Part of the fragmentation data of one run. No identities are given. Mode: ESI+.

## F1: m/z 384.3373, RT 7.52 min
| m/z | rel. int. |
|---|---|
| 115.056 | 124 |
| 143.016 | 120 |
| 173.090 | 96 |
| 199.183 | 132 |
| 227.017 | 64 |
| 230.974 | 144 |
| 233.167 | 173 |
| 234.178 | 92 |
| 240.235 | 96 |
| 251.240 | 76 |
| 270.225 | 100 |
| 321.319 | 92 |
| 325.181 | 68 |
| 338.344 | 999 |
| 339.307 | 88 |
| 339.347 | 305 |
| 345.280 | 100 |
| 367.280 | 104 |
| 382.211 | 156 |
| 382.339 | 229 |

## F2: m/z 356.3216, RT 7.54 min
| m/z | rel. int. |
|---|---|
| 77.004 | 298 |
| 78.005 | 60 |
| 89.042 | 79 |
| 91.052 | 159 |
| 94.042 | 96 |
| 117.075 | 194 |
| 131.048 | 66 |
| 131.093 | 161 |
| 135.068 | 82 |
| 145.099 | 153 |
| 148.084 | 82 |
| 153.161 | 60 |
| 154.158 | 88 |
| 177.163 | 63 |
| 180.148 | 104 |
| 210.072 | 129 |
| 217.083 | 74 |
| 269.985 | 104 |
| 310.308 | 85 |
| 313.294 | 326 |
| 314.293 | 252 |
| 331.301 | 999 |
| 332.299 | 391 |
| 335.062 | 104 |
| 337.196 | 71 |
| 340.361 | 96 |
| 354.262 | 93 |
| 354.314 | 150 |

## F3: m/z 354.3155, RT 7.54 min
| m/z | rel. int. |
|---|---|
| 75.025 | 45 |
| 77.005 | 136 |
| 79.024 | 47 |
| 89.043 | 47 |
| 95.011 | 71 |
| 103.057 | 57 |
| 117.074 | 102 |
| 120.049 | 51 |
| 132.087 | 74 |
| 145.101 | 70 |
| 147.085 | 138 |
| 179.038 | 84 |
| 205.135 | 71 |
| 215.184 | 48 |
| 225.254 | 50 |
| 295.295 | 65 |
| 310.310 | 136 |
| 313.292 | 355 |
| 314.291 | 60 |
| 314.988 | 56 |
| 331.305 | 999 |
| 332.307 | 327 |
| 333.295 | 102 |
| 334.311 | 62 |
| 342.235 | 59 |
| 349.321 | 219 |
| 350.324 | 56 |
| 354.316 | 597 |

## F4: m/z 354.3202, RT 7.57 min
| m/z | rel. int. |
|---|---|
| 75.027 | 122 |
| 77.005 | 150 |
| 79.020 | 97 |
| 83.057 | 64 |
| 86.097 | 78 |
| 95.015 | 178 |
| 99.060 | 52 |
| 107.051 | 104 |
| 111.063 | 74 |
| 115.055 | 55 |
| 117.071 | 248 |
| 117.089 | 85 |
| 131.088 | 150 |
| 132.088 | 74 |
| 147.083 | 154 |
| 153.162 | 52 |
| 154.073 | 57 |
| 197.110 | 50 |
| 275.251 | 53 |
| 295.288 | 59 |
| 313.294 | 493 |
| 331.261 | 78 |
| 331.303 | 999 |
| 332.308 | 214 |
| 333.294 | 55 |
| 349.314 | 283 |
| 352.217 | 57 |
| 354.320 | 749 |

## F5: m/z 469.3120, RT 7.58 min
| m/z | rel. int. |
|---|---|
| 89.057 | 282 |
| 97.100 | 206 |
| 133.087 | 271 |
| 164.074 | 402 |
| 183.206 | 239 |
| 199.130 | 358 |
| 204.063 | 261 |
| 205.155 | 185 |
| 225.094 | 315 |
| 229.069 | 250 |
| 236.731 | 282 |
| 267.140 | 250 |
| 275.021 | 261 |
| 298.187 | 185 |
| 299.256 | 391 |
| 300.272 | 434 |
| 323.161 | 326 |
| 324.026 | 326 |
| 362.026 | 174 |
| 413.375 | 206 |
| 421.369 | 282 |
| 427.269 | 217 |
| 439.140 | 174 |
| 451.363 | 326 |
| 455.332 | 217 |
| 467.286 | 478 |
| 467.366 | 239 |
| 469.306 | 999 |

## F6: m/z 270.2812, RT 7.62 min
| m/z | rel. int. |
|---|---|
| 177.133 | 83 |
| 229.077 | 55 |
| 270.279 | 999 |

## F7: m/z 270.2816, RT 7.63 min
| m/z | rel. int. |
|---|---|
| 119.051 | 46 |
| 127.148 | 54 |
| 142.124 | 42 |
| 192.132 | 44 |
| 246.012 | 65 |
| 251.202 | 48 |
| 267.270 | 36 |
| 270.280 | 999 |

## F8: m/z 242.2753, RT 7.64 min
| m/z | rel. int. |
|---|---|
| 85.100 | 999 |
| 111.081 | 698 |
| 140.138 | 365 |
| 149.094 | 475 |
| 181.133 | 270 |
| 205.110 | 507 |

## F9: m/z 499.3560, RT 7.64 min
| m/z | rel. int. |
|---|---|
| 87.047 | 146 |
| 103.100 | 114 |
| 242.282 | 61 |
| 259.240 | 52 |
| 276.270 | 96 |
| 291.160 | 67 |
| 322.936 | 87 |
| 331.051 | 67 |
| 340.941 | 67 |
| 365.165 | 90 |
| 401.071 | 105 |
| 415.765 | 90 |
| 424.873 | 82 |
| 432.281 | 55 |
| 445.422 | 55 |
| 463.658 | 96 |
| 499.362 | 999 |

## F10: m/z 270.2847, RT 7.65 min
| m/z | rel. int. |
|---|---|
| 121.083 | 999 |

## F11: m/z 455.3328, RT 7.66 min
| m/z | rel. int. |
|---|---|
| 130.076 | 937 |
| 171.006 | 655 |
| 194.064 | 687 |
| 209.078 | 937 |
| 229.198 | 500 |
| 261.979 | 999 |
| 333.212 | 655 |
| 338.306 | 655 |
| 342.146 | 593 |
| 365.095 | 624 |
| 439.746 | 531 |

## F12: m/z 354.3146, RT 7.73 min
| m/z | rel. int. |
|---|---|
| 75.026 | 118 |
| 77.003 | 96 |
| 79.022 | 80 |
| 88.087 | 49 |
| 90.054 | 53 |
| 95.014 | 255 |
| 97.044 | 47 |
| 97.100 | 47 |
| 107.052 | 64 |
| 109.099 | 49 |
| 112.116 | 65 |
| 117.071 | 56 |
| 131.087 | 106 |
| 147.086 | 106 |
| 162.095 | 62 |
| 181.194 | 55 |
| 262.905 | 56 |
| 267.256 | 49 |
| 275.089 | 56 |
| 313.290 | 342 |
| 314.290 | 89 |
| 331.303 | 999 |
| 332.226 | 71 |
| 332.302 | 262 |
| 333.303 | 55 |
| 349.313 | 235 |
| 352.245 | 58 |
| 354.318 | 626 |

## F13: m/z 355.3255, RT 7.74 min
| m/z | rel. int. |
|---|---|
| 75.027 | 259 |
| 76.026 | 50 |
| 95.016 | 211 |
| 113.067 | 39 |
| 117.074 | 119 |
| 131.090 | 191 |
| 132.088 | 42 |
| 133.089 | 57 |
| 135.082 | 87 |
| 151.036 | 45 |
| 167.087 | 39 |
| 191.182 | 85 |
| 255.955 | 41 |
| 263.126 | 45 |
| 275.150 | 39 |
| 292.301 | 45 |
| 295.791 | 49 |
| 313.297 | 206 |
| 314.293 | 61 |
| 315.299 | 47 |
| 330.756 | 65 |
| 331.301 | 999 |
| 332.304 | 180 |
| 333.309 | 69 |
| 338.308 | 46 |
| 349.314 | 122 |
| 353.111 | 41 |
| 353.287 | 127 |

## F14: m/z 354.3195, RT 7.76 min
| m/z | rel. int. |
|---|---|
| 75.025 | 56 |
| 76.995 | 91 |
| 79.004 | 114 |
| 95.015 | 196 |
| 101.044 | 79 |
| 111.121 | 87 |
| 119.070 | 79 |
| 120.976 | 58 |
| 121.069 | 54 |
| 129.071 | 52 |
| 131.090 | 215 |
| 132.050 | 50 |
| 132.093 | 85 |
| 149.100 | 50 |
| 167.032 | 60 |
| 167.172 | 54 |
| 195.157 | 50 |
| 221.204 | 58 |
| 231.121 | 50 |
| 255.178 | 81 |
| 313.291 | 310 |
| 314.035 | 50 |
| 331.304 | 999 |
| 332.309 | 159 |
| 333.292 | 54 |
| 339.215 | 62 |
| 349.313 | 52 |
| 354.315 | 730 |

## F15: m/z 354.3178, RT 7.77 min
| m/z | rel. int. |
|---|---|
| 75.022 | 114 |
| 77.004 | 101 |
| 77.022 | 54 |
| 79.019 | 48 |
| 81.067 | 74 |
| 85.047 | 45 |
| 85.096 | 106 |
| 95.017 | 72 |
| 117.072 | 199 |
| 118.074 | 91 |
| 131.087 | 145 |
| 133.088 | 52 |
| 141.066 | 64 |
| 145.101 | 72 |
| 147.081 | 93 |
| 153.160 | 52 |
| 165.160 | 50 |
| 166.130 | 50 |
| 199.078 | 77 |
| 274.086 | 54 |
| 303.038 | 46 |
| 311.702 | 48 |
| 313.243 | 70 |
| 313.294 | 207 |
| 319.835 | 60 |
| 331.300 | 999 |
| 332.292 | 149 |
| 337.301 | 54 |

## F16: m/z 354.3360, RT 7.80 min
| m/z | rel. int. |
|---|---|
| 77.004 | 422 |
| 93.035 | 83 |
| 95.015 | 85 |
| 97.014 | 65 |
| 117.071 | 215 |
| 121.065 | 62 |
| 127.091 | 65 |
| 131.089 | 122 |
| 137.133 | 67 |
| 147.087 | 246 |
| 147.119 | 85 |
| 149.025 | 80 |
| 149.102 | 191 |
| 177.087 | 70 |
| 177.124 | 62 |
| 194.876 | 75 |
| 274.048 | 67 |
| 293.267 | 72 |
| 297.269 | 85 |
| 310.309 | 101 |
| 313.264 | 80 |
| 313.296 | 321 |
| 314.308 | 132 |
| 330.672 | 98 |
| 331.266 | 65 |
| 331.306 | 999 |
| 332.300 | 166 |
| 333.317 | 223 |

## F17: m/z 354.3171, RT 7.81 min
| m/z | rel. int. |
|---|---|
| 77.004 | 132 |
| 77.020 | 59 |
| 85.100 | 50 |
| 87.051 | 44 |
| 95.013 | 114 |
| 100.068 | 44 |
| 107.056 | 49 |
| 111.117 | 43 |
| 113.018 | 72 |
| 113.079 | 148 |
| 115.058 | 69 |
| 117.076 | 165 |
| 131.090 | 219 |
| 135.082 | 111 |
| 141.113 | 43 |
| 153.127 | 47 |
| 201.167 | 43 |
| 230.141 | 53 |
| 245.225 | 52 |
| 313.294 | 333 |
| 314.283 | 56 |
| 314.302 | 50 |
| 330.295 | 44 |
| 331.303 | 999 |
| 332.302 | 198 |
| 333.303 | 56 |
| 349.310 | 96 |
| 354.318 | 635 |

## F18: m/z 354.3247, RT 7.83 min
| m/z | rel. int. |
|---|---|
| 75.026 | 158 |
| 77.004 | 162 |
| 85.099 | 108 |
| 99.061 | 103 |
| 107.054 | 99 |
| 110.105 | 112 |
| 117.073 | 212 |
| 123.112 | 108 |
| 131.089 | 324 |
| 132.094 | 135 |
| 150.100 | 112 |
| 151.150 | 135 |
| 197.234 | 108 |
| 230.869 | 131 |
| 268.037 | 126 |
| 295.267 | 99 |
| 313.291 | 315 |
| 314.298 | 167 |
| 326.901 | 135 |
| 331.230 | 103 |
| 331.305 | 999 |
| 332.307 | 455 |
| 333.301 | 103 |
| 335.334 | 126 |
| 337.091 | 108 |
| 338.334 | 167 |
| 349.298 | 108 |
| 350.319 | 207 |

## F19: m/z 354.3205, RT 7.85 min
| m/z | rel. int. |
|---|---|
| 77.006 | 150 |
| 95.016 | 188 |
| 97.013 | 88 |
| 99.060 | 100 |
| 100.065 | 68 |
| 103.062 | 65 |
| 111.062 | 71 |
| 117.074 | 82 |
| 119.055 | 91 |
| 127.094 | 100 |
| 129.077 | 173 |
| 131.089 | 220 |
| 142.122 | 123 |
| 147.078 | 68 |
| 149.101 | 73 |
| 165.099 | 141 |
| 244.238 | 97 |
| 289.248 | 79 |
| 313.280 | 176 |
| 313.304 | 188 |
| 314.233 | 71 |
| 315.298 | 68 |
| 316.099 | 68 |
| 331.303 | 999 |
| 332.310 | 373 |
| 335.270 | 68 |
| 349.317 | 182 |
| 351.291 | 138 |

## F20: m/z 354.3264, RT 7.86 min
| m/z | rel. int. |
|---|---|
| 77.005 | 200 |
| 83.088 | 107 |
| 95.015 | 82 |
| 97.102 | 43 |
| 99.064 | 79 |
| 111.117 | 46 |
| 113.080 | 204 |
| 117.060 | 44 |
| 121.068 | 58 |
| 127.092 | 47 |
| 131.086 | 67 |
| 145.105 | 44 |
| 149.099 | 44 |
| 153.088 | 50 |
| 209.224 | 43 |
| 223.806 | 55 |
| 253.294 | 146 |
| 275.223 | 58 |
| 295.282 | 59 |
| 310.313 | 102 |
| 313.290 | 315 |
| 314.288 | 120 |
| 329.899 | 56 |
| 331.300 | 999 |
| 332.302 | 177 |
| 333.305 | 84 |
| 335.252 | 49 |
| 352.325 | 47 |

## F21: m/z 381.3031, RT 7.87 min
| m/z | rel. int. |
|---|---|
| 87.043 | 553 |
| 109.093 | 638 |
| 111.113 | 807 |
| 172.146 | 638 |
| 193.149 | 467 |
| 195.079 | 383 |
| 205.158 | 999 |
| 222.138 | 510 |
| 252.187 | 489 |
| 297.857 | 446 |
| 321.286 | 531 |
| 323.246 | 680 |
| 338.353 | 510 |
| 379.216 | 467 |
| 379.357 | 467 |

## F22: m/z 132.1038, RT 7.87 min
| m/z | rel. int. |
|---|---|
| 86.096 | 999 |
| 87.099 | 147 |
| 115.963 | 55 |
| 132.103 | 461 |

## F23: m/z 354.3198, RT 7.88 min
| m/z | rel. int. |
|---|---|
| 75.024 | 37 |
| 77.005 | 59 |
| 83.085 | 32 |
| 85.098 | 37 |
| 89.041 | 69 |
| 93.033 | 40 |
| 97.101 | 31 |
| 99.117 | 42 |
| 107.052 | 49 |
| 113.028 | 37 |
| 117.073 | 69 |
| 123.066 | 32 |
| 131.086 | 69 |
| 140.954 | 32 |
| 145.104 | 75 |
| 147.084 | 98 |
| 181.194 | 32 |
| 295.279 | 43 |
| 311.319 | 32 |
| 313.293 | 205 |
| 314.296 | 88 |
| 331.304 | 999 |
| 332.305 | 251 |
| 349.309 | 151 |
| 350.318 | 66 |
| 352.365 | 44 |
| 354.320 | 568 |

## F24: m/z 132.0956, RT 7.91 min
| m/z | rel. int. |
|---|---|
| 86.096 | 999 |
| 87.082 | 91 |
| 87.098 | 70 |
| 89.002 | 91 |
| 109.958 | 59 |
| 113.965 | 36 |

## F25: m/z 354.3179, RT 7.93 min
| m/z | rel. int. |
|---|---|
| 77.005 | 198 |
| 79.028 | 44 |
| 83.084 | 65 |
| 85.103 | 59 |
| 99.063 | 77 |
| 107.052 | 70 |
| 113.080 | 50 |
| 117.073 | 97 |
| 121.070 | 44 |
| 131.088 | 140 |
| 135.081 | 63 |
| 145.104 | 46 |
| 153.157 | 44 |
| 231.146 | 61 |
| 253.310 | 51 |
| 280.860 | 46 |
| 292.833 | 69 |
| 295.280 | 110 |
| 312.194 | 50 |
| 313.298 | 162 |
| 331.303 | 999 |
| 332.270 | 75 |
| 332.302 | 111 |
| 333.307 | 72 |
| 335.268 | 50 |
| 349.308 | 85 |
| 349.339 | 51 |
| 354.316 | 507 |

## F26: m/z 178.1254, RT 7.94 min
| m/z | rel. int. |
|---|---|
| 119.047 | 136 |
| 133.063 | 69 |
| 149.102 | 55 |
| 178.124 | 999 |

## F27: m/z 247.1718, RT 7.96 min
| m/z | rel. int. |
|---|---|
| 92.059 | 53 |
| 100.973 | 43 |
| 116.967 | 98 |
| 121.067 | 58 |
| 124.087 | 999 |
| 127.033 | 42 |
| 129.041 | 43 |
| 130.985 | 70 |
| 148.090 | 178 |
| 165.113 | 92 |
| 165.159 | 55 |
| 177.087 | 48 |
| 189.119 | 68 |
| 194.132 | 55 |
| 203.877 | 70 |
| 211.056 | 37 |
| 211.993 | 33 |
| 212.154 | 97 |
| 221.150 | 246 |
| 222.153 | 47 |
| 247.169 | 240 |

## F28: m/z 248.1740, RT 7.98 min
| m/z | rel. int. |
|---|---|
| 116.070 | 49 |
| 124.087 | 999 |
| 125.089 | 61 |
| 148.084 | 81 |
| 193.113 | 59 |
| 203.147 | 63 |
| 204.109 | 59 |
| 207.145 | 59 |
| 212.144 | 72 |
| 221.149 | 131 |

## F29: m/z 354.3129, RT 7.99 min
| m/z | rel. int. |
|---|---|
| 75.026 | 104 |
| 77.006 | 57 |
| 81.067 | 64 |
| 93.038 | 57 |
| 95.014 | 78 |
| 97.096 | 69 |
| 99.052 | 64 |
| 101.043 | 52 |
| 113.079 | 180 |
| 128.094 | 55 |
| 131.091 | 135 |
| 135.085 | 57 |
| 139.082 | 50 |
| 147.080 | 114 |
| 190.904 | 71 |
| 205.095 | 55 |
| 241.958 | 61 |
| 279.135 | 55 |
| 289.252 | 137 |
| 296.278 | 71 |
| 313.292 | 269 |
| 331.304 | 999 |
| 332.306 | 354 |
| 333.307 | 134 |
| 334.116 | 62 |
| 349.314 | 269 |
| 351.320 | 76 |
| 352.376 | 75 |

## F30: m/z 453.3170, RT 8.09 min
| m/z | rel. int. |
|---|---|
| 98.981 | 90 |
| 150.951 | 53 |
| 262.871 | 80 |
| 283.837 | 80 |
| 295.863 | 63 |
| 324.965 | 70 |
| 426.005 | 83 |
| 433.367 | 53 |
| 448.360 | 53 |
| 450.383 | 83 |
| 451.293 | 57 |
| 451.358 | 90 |
| 453.322 | 999 |

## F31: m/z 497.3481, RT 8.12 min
| m/z | rel. int. |
|---|---|
| 80.055 | 147 |
| 80.947 | 81 |
| 163.117 | 56 |
| 173.098 | 81 |
| 247.879 | 62 |
| 276.201 | 56 |
| 281.127 | 50 |
| 329.896 | 78 |
| 357.040 | 106 |
| 387.234 | 106 |
| 407.198 | 97 |
| 450.363 | 66 |
| 457.353 | 62 |
| 473.011 | 53 |
| 475.397 | 206 |
| 478.340 | 81 |
| 493.297 | 97 |
| 494.341 | 159 |
| 494.562 | 84 |
| 494.819 | 62 |
| 495.133 | 69 |
| 495.227 | 72 |
| 495.296 | 84 |
| 495.578 | 59 |
| 495.835 | 72 |
| 497.347 | 999 |

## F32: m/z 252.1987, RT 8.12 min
| m/z | rel. int. |
|---|---|
| 109.099 | 100 |
| 121.101 | 142 |
| 136.108 | 89 |
| 137.056 | 95 |
| 139.084 | 47 |
| 191.085 | 66 |
| 206.192 | 71 |
| 218.165 | 74 |
| 234.191 | 121 |
| 236.177 | 89 |
| 252.196 | 999 |

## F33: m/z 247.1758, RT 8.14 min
| m/z | rel. int. |
|---|---|
| 83.046 | 41 |
| 108.017 | 43 |
| 124.087 | 999 |
| 125.089 | 51 |
| 148.087 | 152 |
| 148.993 | 34 |
| 158.090 | 51 |
| 173.098 | 43 |
| 189.177 | 67 |
| 190.112 | 49 |
| 197.123 | 79 |
| 203.142 | 163 |
| 212.147 | 167 |
| 212.853 | 73 |
| 221.152 | 56 |
| 245.097 | 41 |

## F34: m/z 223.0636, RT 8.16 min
| m/z | rel. int. |
|---|---|
| 87.064 | 204 |
| 125.101 | 133 |
| 131.084 | 90 |
| 132.957 | 123 |
| 149.133 | 133 |
| 155.979 | 161 |
| 159.948 | 156 |
| 163.148 | 185 |
| 169.035 | 137 |
| 177.955 | 123 |
| 180.958 | 175 |
| 182.961 | 123 |
| 190.999 | 166 |
| 196.095 | 166 |
| 196.978 | 90 |
| 200.966 | 256 |
| 205.197 | 151 |
| 207.038 | 199 |
| 209.015 | 317 |
| 210.012 | 275 |
| 212.137 | 161 |
| 223.062 | 999 |

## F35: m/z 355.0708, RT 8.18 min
| m/z | rel. int. |
|---|---|
| 77.005 | 137 |
| 79.016 | 98 |
| 93.037 | 125 |
| 99.060 | 98 |
| 107.052 | 234 |
| 109.067 | 98 |
| 127.147 | 129 |
| 129.085 | 141 |
| 131.088 | 156 |
| 137.074 | 105 |
| 145.099 | 172 |
| 149.098 | 211 |
| 167.050 | 133 |
| 177.129 | 121 |
| 271.338 | 102 |
| 283.101 | 152 |
| 297.147 | 113 |
| 310.306 | 102 |
| 313.289 | 757 |
| 314.296 | 144 |
| 331.305 | 999 |
| 332.297 | 168 |
| 333.294 | 148 |
| 334.859 | 109 |
| 349.310 | 137 |
| 349.692 | 156 |
| 353.297 | 164 |
| 355.071 | 219 |

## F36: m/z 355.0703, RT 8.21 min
| m/z | rel. int. |
|---|---|
| 75.022 | 84 |
| 113.035 | 84 |
| 117.072 | 107 |
| 131.087 | 112 |
| 135.088 | 97 |
| 147.081 | 62 |
| 149.096 | 57 |
| 150.874 | 74 |
| 153.095 | 79 |
| 153.166 | 82 |
| 161.096 | 87 |
| 224.180 | 102 |
| 246.038 | 74 |
| 261.224 | 64 |
| 263.275 | 79 |
| 267.001 | 69 |
| 296.276 | 77 |
| 303.015 | 57 |
| 313.292 | 354 |
| 314.300 | 59 |
| 331.302 | 999 |
| 333.307 | 107 |
| 337.229 | 94 |
| 338.341 | 57 |
| 339.298 | 84 |
| 350.318 | 166 |
| 353.259 | 67 |
| 355.070 | 226 |

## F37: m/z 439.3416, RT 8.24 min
| m/z | rel. int. |
|---|---|
| 84.081 | 59 |
| 87.044 | 117 |
| 113.057 | 50 |
| 121.100 | 82 |
| 135.119 | 56 |
| 145.083 | 67 |
| 167.087 | 80 |
| 171.150 | 48 |
| 175.148 | 54 |
| 183.207 | 50 |
| 237.176 | 56 |
| 279.174 | 63 |
| 282.293 | 72 |
| 285.109 | 43 |
| 341.299 | 46 |
| 379.181 | 54 |
| 419.390 | 39 |
| 422.301 | 54 |
| 423.414 | 61 |
| 429.130 | 39 |
| 436.365 | 50 |
| 437.224 | 74 |
| 437.327 | 50 |
| 437.388 | 46 |
| 439.337 | 999 |

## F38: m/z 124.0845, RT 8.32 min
| m/z | rel. int. |
|---|---|
| 83.061 | 35 |
| 124.086 | 999 |

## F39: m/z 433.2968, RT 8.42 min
| m/z | rel. int. |
|---|---|
| 98.983 | 438 |
| 139.085 | 122 |
| 167.073 | 92 |
| 179.000 | 156 |
| 180.983 | 153 |
| 194.996 | 224 |
| 197.013 | 360 |
| 198.994 | 360 |
| 208.915 | 112 |
| 213.006 | 235 |
| 214.991 | 129 |
| 216.000 | 75 |
| 217.002 | 78 |
| 219.982 | 71 |
| 229.001 | 245 |
| 231.008 | 85 |
| 232.997 | 190 |
| 249.075 | 71 |
| 259.754 | 85 |
| 260.224 | 109 |
| 267.089 | 102 |
| 267.179 | 85 |
| 282.101 | 105 |
| 297.205 | 95 |
| 332.879 | 75 |
| 384.018 | 82 |
| 413.360 | 85 |
| 433.301 | 999 |

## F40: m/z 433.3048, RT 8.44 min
| m/z | rel. int. |
|---|---|
| 98.982 | 999 |
| 113.133 | 105 |
| 126.058 | 105 |
| 155.075 | 115 |
| 181.000 | 105 |
| 181.987 | 119 |
| 193.160 | 115 |
| 195.001 | 165 |
| 198.012 | 179 |
| 199.991 | 160 |
| 202.014 | 110 |
| 209.909 | 174 |
| 210.993 | 197 |
| 211.994 | 147 |
| 213.006 | 504 |
| 214.006 | 119 |
| 229.000 | 472 |
| 230.000 | 124 |
| 231.016 | 137 |
| 267.099 | 105 |
| 280.265 | 128 |
| 280.843 | 124 |
| 311.326 | 147 |
| 321.249 | 105 |
| 349.198 | 101 |
| 351.178 | 115 |
| 399.280 | 133 |
| 431.190 | 170 |

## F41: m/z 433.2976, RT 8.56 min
| m/z | rel. int. |
|---|---|
| 98.985 | 236 |
| 179.001 | 89 |
| 179.990 | 98 |
| 180.979 | 174 |
| 193.082 | 77 |
| 194.997 | 136 |
| 197.009 | 393 |
| 197.967 | 95 |
| 198.989 | 121 |
| 210.949 | 77 |
| 213.005 | 165 |
| 214.007 | 115 |
| 214.982 | 207 |
| 229.001 | 488 |
| 231.019 | 98 |
| 233.001 | 77 |
| 247.015 | 254 |
| 248.016 | 171 |
| 267.151 | 103 |
| 268.044 | 71 |
| 268.093 | 83 |
| 281.110 | 83 |
| 282.104 | 106 |
| 351.267 | 77 |
| 396.305 | 95 |
| 414.394 | 77 |
| 431.284 | 80 |
| 433.301 | 999 |

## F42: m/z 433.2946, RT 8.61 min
| m/z | rel. int. |
|---|---|
| 98.982 | 585 |
| 99.079 | 73 |
| 116.997 | 134 |
| 133.088 | 104 |
| 179.003 | 92 |
| 180.982 | 120 |
| 194.995 | 179 |
| 196.977 | 76 |
| 197.009 | 355 |
| 213.009 | 168 |
| 214.011 | 104 |
| 215.275 | 115 |
| 229.005 | 302 |
| 247.018 | 70 |
| 249.006 | 87 |
| 249.148 | 157 |
| 267.090 | 101 |
| 267.164 | 81 |
| 268.088 | 106 |
| 281.111 | 140 |
| 296.242 | 92 |
| 351.186 | 115 |
| 357.142 | 98 |
| 375.300 | 81 |
| 415.373 | 78 |
| 418.120 | 73 |
| 430.374 | 87 |
| 433.300 | 999 |

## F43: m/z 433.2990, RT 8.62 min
| m/z | rel. int. |
|---|---|
| 98.984 | 558 |
| 137.059 | 113 |
| 164.989 | 133 |
| 179.001 | 478 |
| 180.979 | 319 |
| 194.993 | 173 |
| 197.011 | 670 |
| 198.992 | 86 |
| 210.987 | 149 |
| 211.994 | 113 |
| 212.976 | 90 |
| 213.003 | 325 |
| 214.005 | 186 |
| 215.993 | 116 |
| 229.001 | 438 |
| 230.002 | 246 |
| 232.996 | 153 |
| 247.005 | 169 |
| 249.086 | 116 |
| 267.182 | 123 |
| 324.291 | 90 |
| 357.230 | 133 |
| 358.290 | 96 |
| 369.843 | 116 |
| 416.218 | 103 |
| 431.262 | 153 |
| 431.358 | 186 |
| 433.299 | 999 |

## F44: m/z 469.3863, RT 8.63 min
| m/z | rel. int. |
|---|---|
| 172.034 | 66 |
| 209.172 | 82 |
| 234.819 | 85 |
| 239.147 | 59 |
| 254.251 | 59 |
| 265.212 | 53 |
| 267.133 | 66 |
| 270.242 | 85 |
| 315.018 | 108 |
| 317.209 | 62 |
| 339.181 | 89 |
| 342.877 | 118 |
| 349.275 | 85 |
| 354.933 | 76 |
| 368.350 | 53 |
| 368.392 | 99 |
| 379.328 | 102 |
| 411.758 | 69 |
| 412.182 | 66 |
| 426.049 | 66 |
| 466.530 | 237 |
| 467.219 | 112 |
| 467.546 | 62 |
| 467.832 | 108 |
| 469.388 | 999 |

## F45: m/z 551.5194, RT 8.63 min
| m/z | rel. int. |
|---|---|
| 89.059 | 84 |
| 127.053 | 84 |
| 157.123 | 84 |
| 202.111 | 87 |
| 204.982 | 66 |
| 236.196 | 113 |
| 282.282 | 999 |
| 284.817 | 56 |
| 295.274 | 237 |
| 296.256 | 192 |
| 298.347 | 239 |
| 299.304 | 211 |
| 311.320 | 127 |
| 313.284 | 181 |
| 315.804 | 70 |
| 319.105 | 56 |
| 319.174 | 73 |
| 327.168 | 56 |
| 355.065 | 108 |
| 357.177 | 91 |
| 373.092 | 70 |
| 463.729 | 77 |
| 484.706 | 63 |
| 535.482 | 68 |
| 536.489 | 75 |
| 548.062 | 70 |
| 548.892 | 73 |
| 551.518 | 727 |

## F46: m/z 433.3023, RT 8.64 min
| m/z | rel. int. |
|---|---|
| 90.977 | 80 |
| 98.983 | 497 |
| 99.041 | 59 |
| 116.990 | 63 |
| 164.980 | 96 |
| 178.999 | 63 |
| 180.981 | 61 |
| 190.914 | 98 |
| 197.012 | 248 |
| 198.009 | 93 |
| 210.979 | 72 |
| 211.990 | 109 |
| 213.009 | 313 |
| 214.990 | 115 |
| 217.002 | 89 |
| 217.192 | 67 |
| 228.999 | 308 |
| 232.994 | 141 |
| 233.030 | 89 |
| 235.023 | 87 |
| 247.014 | 102 |
| 267.093 | 119 |
| 283.087 | 65 |
| 284.090 | 70 |
| 352.189 | 76 |
| 431.264 | 91 |
| 431.347 | 74 |
| 433.299 | 999 |

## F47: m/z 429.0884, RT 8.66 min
| m/z | rel. int. |
|---|---|
| 90.977 | 56 |
| 143.090 | 56 |
| 147.118 | 59 |
| 161.130 | 63 |
| 162.904 | 65 |
| 166.127 | 69 |
| 167.992 | 74 |
| 179.006 | 132 |
| 189.167 | 39 |
| 190.902 | 41 |
| 196.975 | 48 |
| 198.996 | 72 |
| 213.005 | 61 |
| 225.041 | 56 |
| 230.972 | 63 |
| 233.118 | 46 |
| 235.140 | 69 |
| 292.216 | 41 |
| 302.828 | 37 |
| 319.272 | 78 |
| 332.078 | 78 |
| 359.032 | 91 |
| 413.075 | 48 |
| 426.368 | 43 |
| 427.111 | 52 |
| 427.194 | 52 |
| 427.302 | 999 |
| 427.376 | 37 |

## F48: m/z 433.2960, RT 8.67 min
| m/z | rel. int. |
|---|---|
| 90.975 | 63 |
| 98.984 | 371 |
| 111.045 | 60 |
| 116.995 | 67 |
| 143.083 | 78 |
| 179.000 | 67 |
| 182.990 | 108 |
| 195.000 | 173 |
| 196.980 | 65 |
| 197.008 | 132 |
| 198.990 | 123 |
| 199.992 | 71 |
| 210.993 | 80 |
| 213.005 | 246 |
| 214.987 | 140 |
| 215.988 | 71 |
| 216.983 | 65 |
| 229.001 | 231 |
| 231.012 | 97 |
| 233.002 | 67 |
| 247.010 | 205 |
| 267.088 | 108 |
| 268.092 | 65 |
| 288.865 | 67 |
| 307.113 | 65 |
| 344.995 | 71 |
| 431.295 | 86 |
| 433.296 | 999 |

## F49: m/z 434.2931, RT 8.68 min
| m/z | rel. int. |
|---|---|
| 98.983 | 999 |
| 116.993 | 229 |
| 163.135 | 216 |
| 164.989 | 490 |
| 178.988 | 178 |
| 180.982 | 267 |
| 194.995 | 388 |
| 196.980 | 496 |
| 197.012 | 388 |
| 198.011 | 191 |
| 198.992 | 394 |
| 201.976 | 184 |
| 210.983 | 229 |
| 213.009 | 649 |
| 214.006 | 700 |
| 214.989 | 560 |
| 220.025 | 184 |
| 228.999 | 521 |
| 230.001 | 223 |
| 239.036 | 191 |
| 247.017 | 235 |
| 267.091 | 312 |
| 268.091 | 216 |
| 281.111 | 471 |
| 301.109 | 172 |
| 383.183 | 184 |
| 387.311 | 172 |
| 418.390 | 204 |

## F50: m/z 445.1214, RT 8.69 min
| m/z | rel. int. |
|---|---|
| 91.056 | 71 |
| 103.077 | 77 |
| 117.093 | 79 |
| 149.046 | 154 |
| 167.057 | 210 |
| 207.030 | 75 |
| 209.011 | 68 |
| 223.054 | 58 |
| 225.045 | 244 |
| 226.044 | 86 |
| 240.088 | 73 |
| 243.060 | 68 |
| 274.239 | 60 |
| 285.010 | 71 |
| 324.982 | 58 |
| 359.028 | 999 |
| 360.030 | 274 |
| 361.016 | 118 |
| 362.748 | 83 |
| 367.288 | 79 |
| 399.237 | 165 |
| 429.091 | 514 |
| 430.087 | 111 |
| 431.085 | 88 |
| 443.131 | 60 |
| 443.297 | 242 |
| 443.324 | 205 |
| 445.120 | 116 |

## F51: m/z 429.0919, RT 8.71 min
| m/z | rel. int. |
|---|---|
| 132.096 | 94 |
| 133.084 | 65 |
| 179.003 | 74 |
| 190.134 | 84 |
| 197.007 | 78 |
| 198.994 | 139 |
| 205.877 | 74 |
| 210.088 | 78 |
| 213.003 | 71 |
| 229.004 | 352 |
| 233.001 | 68 |
| 267.092 | 87 |
| 384.741 | 58 |
| 423.160 | 94 |
| 427.170 | 74 |
| 427.311 | 999 |

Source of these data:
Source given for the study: Homo sapiens
Mass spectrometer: maXis
Study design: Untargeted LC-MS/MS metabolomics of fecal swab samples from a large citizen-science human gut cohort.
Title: AmericanGut3K dataset
